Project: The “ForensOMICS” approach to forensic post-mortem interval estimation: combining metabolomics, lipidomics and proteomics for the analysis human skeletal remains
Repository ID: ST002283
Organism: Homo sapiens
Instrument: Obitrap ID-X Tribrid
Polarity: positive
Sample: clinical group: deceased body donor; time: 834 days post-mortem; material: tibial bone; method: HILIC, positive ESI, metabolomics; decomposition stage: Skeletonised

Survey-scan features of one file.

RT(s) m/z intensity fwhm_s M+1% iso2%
476 315.213 9.4e4 6 - -
476 715.062 7.4e4 4 - -
477 336.191 1.0e5 4 - -
478 142.097 1.8e5 5 - -
478 285.191 1.4e5 5 - -
478 160.120 1.3e5 4 - -
478 100.075 1.3e5 5 - -
478 315.165 1.1e5 3 - -
478 287.134 1.0e5 5 - -
478 256.176 1.0e5 4 - -
478 237.123 8.6e4 4 - -
478 309.116 8.0e4 5 - -
480 126.054 2.6e5 3 11 -
480 228.170 1.0e5 5 - -
480 300.166 9.1e4 3 - -
480 140.081 7.5e4 2 - -
480 216.170 7.3e4 6 - -
481 118.086 3.2e5 55 - -
481 196.119 2.4e5 5 - -
481 229.154 1.9e5 6 - -
481 129.102 1.6e5 2 - -
481 356.229 1.2e5 4 - -
481 399.198 7.4e4 5 - -
482 203.138 9.1e4 4 - -
482 140.081 2.7e5 4 - -
482 123.055 2.2e5 5 - -
482 497.307 1.2e5 3 - -
482 159.969 1.2e5 3 - -
482 143.117 9.6e4 6 - -
482 259.176 9.6e4 3 - -
482 281.158 9.6e4 3 - -
482 251.992 8.2e4 4 - -
482 255.000 7.4e4 5 - -
483 132.101 1.7e5 2 - -
483 269.171 1.1e5 6 - -
483 468.281 9.5e4 4 - -
483 519.289 8.1e4 3 - -
483 247.110 7.2e4 5 - -
484 139.987 4.0e5 2 - -
484 126.054 2.8e5 5 - -
484 182.984 2.3e5 6 - -
484 306.891 2.2e5 2 - -
484 303.883 2.1e5 4 - -
484 141.983 1.9e5 2 - -
484 471.795 1.4e5 4 - -
484 308.886 1.3e5 2 - -
484 297.131 1.2e5 3 - -
484 140.995 1.2e5 4 - -
484 427.813 1.0e5 3 - -
484 186.980 1.0e5 7 - -
484 143.958 1.0e5 4 - -
484 299.888 7.4e4 9 - -
485 128.081 2.1e5 2 - -
485 120.080 1.5e5 2 - -
485 122.924 8.7e4 2 - -
485 271.176 1.8e5 4 - -
485 331.116 7.3e4 4 - -
486 309.131 2.0e5 3 - -
486 330.212 1.7e5 4 14 -
486 394.184 1.4e5 10 - -
486 190.911 8.4e4 8 - -
486 158.117 9.0e4 5 - -
486 410.203 8.2e4 6 - -
488 166.086 3.5e5 7 14 -
488 120.080 2.1e5 4 9 -
488 146.105 1.7e5 5 - -
488 241.997 1.2e5 5 - -
488 442.795 1.2e5 6 - -
488 384.187 1.1e5 6 - -
488 422.143 1.0e5 5 - -
488 626.691 9.5e4 5 - -
488 262.186 9.1e4 3 - -
488 610.717 8.9e4 6 - -
488 691.957 8.1e4 5 33 -
488 694.678 8.1e4 6 - -
488 277.104 7.6e4 7 - -
488 542.730 3.6e5 5 9 53
488 526.756 2.0e5 6 - -
488 409.183 1.9e5 8 18 -
488 453.209 1.6e5 8 - -
488 365.157 1.5e5 6 13 -
488 497.235 1.4e5 8 21 -
488 208.883 1.4e5 6 - -
488 460.767 1.4e5 4 - -
488 541.261 1.3e5 8 28 -
488 710.652 1.2e5 5 - -
488 212.079 1.0e5 4 - -
488 528.754 1.0e5 6 - -
488 233.078 9.4e4 5 - -
488 794.613 8.8e4 4 - -
488 585.287 7.5e4 10 38 -
488 702.422 7.3e4 6 77 -
488 778.639 7.2e4 4 - -
488 724.435 7.2e4 5 98 -
489 458.769 2.3e5 5 - -
489 313.851 1.9e5 7 - -
489 371.228 1.1e5 7 - -
489 321.130 1.0e5 8 - -
489 397.813 8.0e4 6 - -
489 203.138 7.7e4 5 - -
